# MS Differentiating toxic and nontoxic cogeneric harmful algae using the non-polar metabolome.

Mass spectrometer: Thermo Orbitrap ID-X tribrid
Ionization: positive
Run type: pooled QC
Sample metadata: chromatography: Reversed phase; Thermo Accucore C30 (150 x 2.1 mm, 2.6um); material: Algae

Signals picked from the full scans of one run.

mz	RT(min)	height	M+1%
1036.869	8.54	9.6e5	74
916.797	8.54	8.0e5	-
1094.924	8.54	6.7e5	-
902.817	8.55	2.2e6	84
960.886	8.55	1.6e6	24
1710.477	8.55	9.5e5	133
930.849	8.55	8.3e5	70
1219.967	8.55	6.0e5	-
972.802	8.56	4.7e6	76
968.864	8.56	8.4e5	88
886.786	8.56	7.4e5	-
1076.864	8.57	7.0e5	80
1142.932	8.58	4.3e6	87
1092.916	8.58	2.5e6	80
1116.917	8.58	2.0e6	92
1147.888	8.58	1.2e6	-
903.741	8.58	9.9e5	52
982.880	8.58	7.2e5	60
1220.978	8.58	5.4e5	66
1097.872	8.59	6.6e5	90
1121.872	8.59	6.1e5	-
1213.010	8.59	6.0e5	64
728.659	8.59	6.2e5	51
1159.866	8.60	2.8e6	79
1148.891	8.60	9.5e5	-
1133.851	8.61	2.0e6	81
1239.005	8.61	1.4e6	81
1224.989	8.61	1.3e6	94
1198.973	8.61	1.1e6	91
1212.989	8.61	1.0e6	79
1182.942	8.61	7.2e5	93
976.832	8.62	2.2e6	73
830.760	8.62	1.6e6	68
984.896	8.62	5.7e5	-
862.786	8.63	1.9e6	53
905.757	8.63	5.8e5	74
915.778	8.65	7.1e5	73
980.901	8.66	1.3e6	76
1078.895	8.66	1.3e6	76
970.880	8.66	8.2e5	84
889.762	8.66	8.0e5	74
954.829	8.66	5.5e5	49
1020.896	8.67	4.5e6	58
955.772	8.67	3.4e6	58
1034.911	8.67	2.8e6	99
954.885	8.67	2.0e6	52
978.848	8.67	1.6e6	66
903.821	8.67	1.4e6	19
968.901	8.67	1.2e6	71
1807.569	8.67	8.5e5	126
1786.509	8.67	8.2e5	153
1731.538	8.67	7.7e5	109
1066.901	8.67	7.3e5	48
1755.538	8.67	6.6e5	113
1040.885	8.67	5.7e5	87
974.817	8.68	4.2e6	71
836.771	8.68	3.1e6	53
1781.554	8.68	2.1e6	162
1857.585	8.68	1.2e6	122
1862.541	8.68	5.7e5	95
1831.570	8.70	2.0e6	116
953.837	8.70	1.9e6	42
1836.525	8.70	8.4e5	84
810.755	8.70	8.4e5	50
945.731	8.70	7.8e5	57
966.848	8.70	6.1e5	69
968.864	8.70	5.7e5	34
898.786	8.71	4.1e6	60
981.868	8.71	6.8e5	-
173.448	8.71	5.5e5	-
754.729	8.72	7.8e5	57
1909.615	8.72	5.6e5	140
1120.939	8.73	8.6e5	-
1072.927	8.74	4.3e6	73
1086.942	8.75	3.1e6	93
856.775	8.75	2.3e6	57
981.788	8.76	2.5e6	70
1046.911	8.76	2.2e6	73
1060.927	8.76	1.5e6	91
808.776	8.76	6.7e5	54
458.420	8.77	7.3e5	29
1123.887	8.77	6.7e5	91
1118.932	8.78	2.8e6	85
1144.948	8.78	2.6e6	75
1026.848	8.78	1.2e6	70
1042.901	8.78	9.4e5	77
1070.932	8.78	7.3e5	63
1149.903	8.78	6.2e5	81
806.760	8.78	5.8e5	49
1194.964	8.79	1.5e6	73
910.822	8.79	1.5e6	-
1416.159	8.79	9.9e5	125
824.770	8.79	7.7e5	-
1173.903	8.79	7.3e5	98
1168.948	8.80	3.5e6	77
369.352	8.80	1.9e6	26
413.266	8.80	1.3e6	21
719.574	8.80	7.7e5	53
492.405	8.81	2.9e6	34
1000.833	8.81	1.7e6	66
952.833	8.82	1.2e6	64
1578.342	8.82	5.8e5	136
926.817	8.82	4.0e6	58
1573.387	8.82	9.2e5	124
907.773	8.83	1.4e6	64
897.731	8.83	6.5e5	-
970.880	8.83	5.6e5	71
972.895	8.84	3.5e6	81
986.911	8.84	1.9e6	63
906.839	8.84	1.2e6	-
1740.524	8.85	3.6e6	115
1761.584	8.85	2.6e6	139
1267.079	8.85	7.7e5	43
949.745	8.85	7.5e5	67
932.864	8.86	3.8e6	57
908.807	8.86	2.3e6	57
917.828	8.86	1.4e6	44
918.849	8.86	1.3e6	69
929.828	8.86	8.9e5	-
930.848	8.86	6.5e5	73
1760.574	8.86	6.1e5	-
1241.063	8.87	9.0e5	-
1714.509	8.88	4.4e6	129
1741.559	8.88	1.2e6	123
603.535	8.88	9.0e5	54
890.817	8.88	6.8e5	-
834.782	8.88	6.3e5	-
880.824	8.89	1.1e6	-
1716.547	8.89	9.0e5	87
1657.523	8.90	3.3e6	143
173.449	8.90	1.1e6	-
891.812	8.90	9.6e5	44
1688.493	8.91	3.5e6	107
906.849	8.91	3.1e6	57
832.776	8.91	2.6e6	58
551.503	8.91	2.0e6	40
962.854	8.91	1.1e6	67
871.716	8.91	7.7e5	-
1242.066	8.91	7.2e5	-
952.869	8.91	7.0e5	-
908.864	8.92	2.6e6	63
173.448	8.92	1.4e6	-
892.833	8.92	1.3e6	56
1662.478	8.92	9.2e5	89
923.729	8.92	7.9e5	49
1769.590	8.92	5.8e5	-
886.822	8.93	2.9e6	63
1096.947	8.93	1.1e6	63
1007.920	8.93	7.3e5	-
1006.916	8.93	6.1e5	-
664.603	8.94	1.0e6	45
1027.852	8.94	9.3e5	37
1026.849	8.94	8.8e5	-
1497.355	8.94	7.1e5	90
829.726	8.94	1.4e6	55
1311.172	8.94	5.5e5	106
1002.848	8.95	1.7e6	73
910.822	8.95	7.8e5	49
904.823	8.95	5.8e5	-
1120.948	8.96	3.9e6	73
978.864	8.97	1.2e6	78
1068.916	8.97	9.3e5	70
926.817	8.98	4.6e6	63
1175.919	8.98	1.6e6	77
1125.903	8.98	1.1e6	87
1241.042	8.99	7.6e5	78
804.781	9.00	1.4e6	56
888.874	9.00	6.9e5	52
874.859	9.01	8.5e5	74
742.650	9.02	5.9e5	69
1161.882	9.03	8.9e5	74
884.807	9.05	7.6e5	59
1146.964	9.05	2.5e6	80
1099.888	9.05	7.9e5	76
1094.932	9.06	2.3e6	80
1151.919	9.06	7.0e5	99
1201.934	9.07	1.0e6	90
928.833	9.08	2.3e6	53
1028.864	9.08	2.2e6	78
972.895	9.09	3.6e6	67
1196.979	9.09	3.6e6	86
907.773	9.09	3.0e6	65
912.838	9.09	3.0e6	62
986.911	9.09	2.7e6	59
983.804	9.09	2.2e6	69
1048.927	9.09	1.5e6	75
864.802	9.09	1.4e6	63
1062.942	9.09	1.2e6	69
982.916	9.09	5.5e5	65
1022.911	9.10	4.2e6	76
1036.927	9.10	3.2e6	75
1073.951	9.10	7.7e5	26
1098.955	9.10	5.7e5	-
1158.958	9.12	6.3e5	85
808.776	9.13	2.0e6	53
1072.948	9.13	8.0e5	-
1222.995	9.14	1.8e6	96
1044.917	9.14	5.9e5	63
782.760	9.15	4.6e6	55
1172.979	9.15	1.9e6	91
787.715	9.15	1.0e6	59
926.817	9.15	9.0e5	62
866.854	9.15	7.3e5	55
862.822	9.16	2.1e6	60
1070.932	9.16	1.1e6	71
852.838	9.16	9.2e5	53
1046.932	9.16	5.8e5	79
1177.934	9.16	5.4e5	80
1096.948	9.17	2.9e6	77
836.807	9.17	2.1e6	60
1030.880	9.17	1.2e6	68
907.888	9.17	5.5e5	24
1148.979	9.17	2.9e6	82
1101.903	9.17	1.1e6	67
1153.934	9.17	1.0e6	75
1009.820	9.17	1.0e6	78
301.141	9.18	5.9e5	24
834.791	9.19	2.1e6	59
413.266	9.19	1.6e6	33
1059.835	9.19	5.7e5	61
839.747	9.19	5.4e5	58
1054.880	9.20	3.8e6	77
888.838	9.22	1.3e6	64
1500.253	9.23	7.8e5	116
930.843	9.23	5.6e5	-
1495.298	9.24	3.0e6	115
761.621	9.24	6.7e5	53
1249.011	9.24	6.0e5	80
954.849	9.25	1.2e6	70
974.911	9.27	2.3e6	59
909.788	9.27	1.6e6	62
988.927	9.27	1.5e6	68
907.842	9.27	6.4e5	-
1617.449	9.28	1.5e6	120
808.776	9.28	7.4e5	61
1201.010	9.28	5.5e5	91
928.833	9.28	2.6e6	66
1765.616	9.28	1.0e6	144
920.864	9.28	8.4e5	68
899.746	9.28	6.9e5	58
173.448	9.28	6.1e5	-
1744.556	9.29	1.8e6	129
934.880	9.29	1.2e6	83
1098.963	9.29	8.5e5	-
951.760	9.29	6.8e5	54
579.535	9.29	6.6e5	49
1269.094	9.29	6.6e5	89
577.519	9.29	5.9e5	43
1030.880	9.30	3.4e6	88
1080.895	9.30	2.4e6	77
922.880	9.30	2.0e6	72
1032.911	9.30	1.4e6	89
1713.585	9.30	1.2e6	113
910.822	9.30	1.0e6	83
936.896	9.31	1.5e6	64
857.757	9.31	1.1e6	78
1074.963	9.33	1.7e6	-
1076.972	9.33	1.1e6	64
938.854	9.33	6.4e5	66
1048.948	9.34	2.5e6	78
806.796	9.34	1.2e6	47
962.854	9.34	9.6e5	53
1053.903	9.34	7.7e5	69
1090.989	9.34	6.1e5	68
876.875	9.34	5.9e5	65
794.681	9.35	3.0e6	58
706.650	9.35	7.8e5	50
1395.265	9.35	7.3e5	112
1174.995	9.36	1.0e6	-
1184.958	9.37	3.1e6	88
1127.919	9.38	1.3e6	70
1193.042	9.38	8.5e5	82
1207.057	9.38	6.4e5	77
1105.934	9.39	6.8e5	86
1100.979	9.40	3.1e6	74
1006.880	9.40	4.6e6	70
1075.967	9.40	1.3e6	-
1175.998	9.40	8.6e5	-
940.869	9.41	2.7e6	65
1072.948	9.41	1.7e6	85
1098.964	9.41	1.4e6	83
1129.934	9.41	1.2e6	85
1203.026	9.41	1.2e6	81
985.820	9.41	1.1e6	57
1195.057	9.41	9.7e5	89
935.804	9.41	8.3e5	60
1209.073	9.41	7.9e5	80
1181.966	9.41	7.7e5	88
1050.943	9.42	1.1e6	74
906.885	9.42	1.0e6	67
841.762	9.42	7.9e5	59
1064.958	9.42	7.9e5	72
954.849	9.43	2.7e6	65
1000.927	9.43	1.0e6	71
960.932	9.43	9.6e5	68
1014.943	9.43	9.0e5	68
920.901	9.43	8.8e5	65
974.948	9.43	7.7e5	77
864.838	9.44	3.9e6	63
880.870	9.44	1.3e6	53
894.885	9.44	1.3e6	41
815.747	9.44	1.0e6	61
934.916	9.44	8.0e5	69
948.932	9.44	6.0e5	65
1303.058	9.45	7.8e5	122
1155.950	9.46	1.1e6	97
1221.073	9.47	9.2e5	83
1235.089	9.47	6.1e5	107
1147.057	9.49	1.1e6	70
1050.964	9.49	9.8e5	88
1002.943	9.49	9.0e5	74
911.804	9.50	4.5e6	78
1795.663	9.50	1.1e6	125
1081.934	9.50	9.8e5	73
1161.073	9.50	8.4e5	71
1173.073	9.50	7.7e5	88
1016.958	9.50	6.2e5	74
1026.943	9.50	5.8e5	55
1187.089	9.50	5.7e5	87
962.911	9.50	5.6e5	89
806.796	9.51	2.8e6	43
1048.948	9.51	9.8e5	60
1107.950	9.51	8.6e5	82
1022.932	9.51	7.9e5	50
938.854	9.51	6.1e5	59
885.789	9.51	5.8e5	54
964.927	9.51	1.0e6	65
1229.042	9.51	6.0e5	87
1558.453	9.51	5.5e5	50
950.911	9.52	1.3e6	71
982.880	9.53	2.5e6	80
1205.042	9.53	1.9e6	89
770.681	9.53	1.8e6	67
371.316	9.53	1.7e6	27
1359.266	9.53	1.6e6	88
668.634	9.53	1.4e6	52
458.420	9.53	9.4e5	-
1969.835	9.53	8.1e5	103
1421.282	9.53	7.3e5	114
1179.026	9.54	4.1e6	87
1129.011	9.54	2.4e6	82
369.352	9.54	1.8e6	26
1307.235	9.54	1.1e6	117
1943.820	9.54	5.5e5	140
1293.219	9.55	3.2e6	89
836.728	9.55	2.5e6	64
279.159	9.55	1.4e6	-
1333.250	9.55	6.6e5	104
1100.979	9.56	2.2e6	84
338.342	9.56	8.2e5	-
1267.203	9.57	1.4e6	92
1105.993	9.57	6.4e5	29
984.896	9.58	1.2e6	83
1078.974	9.59	2.2e6	82
1028.958	9.59	1.9e6	78
1092.989	9.59	1.7e6	86
1042.974	9.59	1.5e6	80
1013.851	9.59	1.4e6	79
963.835	9.59	1.1e6	58
892.870	9.60	1.0e6	72
1060.927	9.60	5.6e5	85
838.822	9.61	3.1e6	64
908.901	9.61	6.0e5	60
1175.089	9.62	2.0e6	78
1109.966	9.62	1.5e6	82
1189.104	9.62	1.4e6	82
1078.995	9.62	1.3e6	58
1135.982	9.63	6.9e5	91
1131.026	9.63	4.3e6	79
1076.979	9.63	1.3e6	68
886.838	9.63	1.1e6	55
1201.104	9.63	7.6e5	86
1215.120	9.63	6.2e5	83
1050.964	9.63	5.7e5	66
1257.073	9.64	6.9e5	76
464.373	9.65	6.2e5	-
1004.958	9.66	3.6e6	70
1018.974	9.66	2.8e6	70
939.835	9.66	2.1e6	59
978.943	9.66	9.3e5	67
992.958	9.67	6.9e5	77
1241.021	9.68	1.2e6	91
1030.974	9.69	7.1e5	81
1403.328	9.72	2.6e6	111
1036.927	9.72	7.4e5	79
986.911	9.72	6.4e5	66
996.932	9.73	1.7e6	66
1377.313	9.74	1.7e6	108
1203.120	9.74	8.2e5	77
1088.958	9.75	1.0e6	85
1137.997	9.75	8.0e5	86
1217.136	9.75	6.2e5	91
866.854	9.75	1.4e6	56
1105.011	9.75	1.0e6	78
1334.270	9.75	9.6e5	92
1351.297	9.75	8.7e5	89
988.927	9.79	1.9e6	69
1032.989	9.80	3.4e6	75
1047.005	9.80	2.3e6	79
967.866	9.80	2.0e6	65
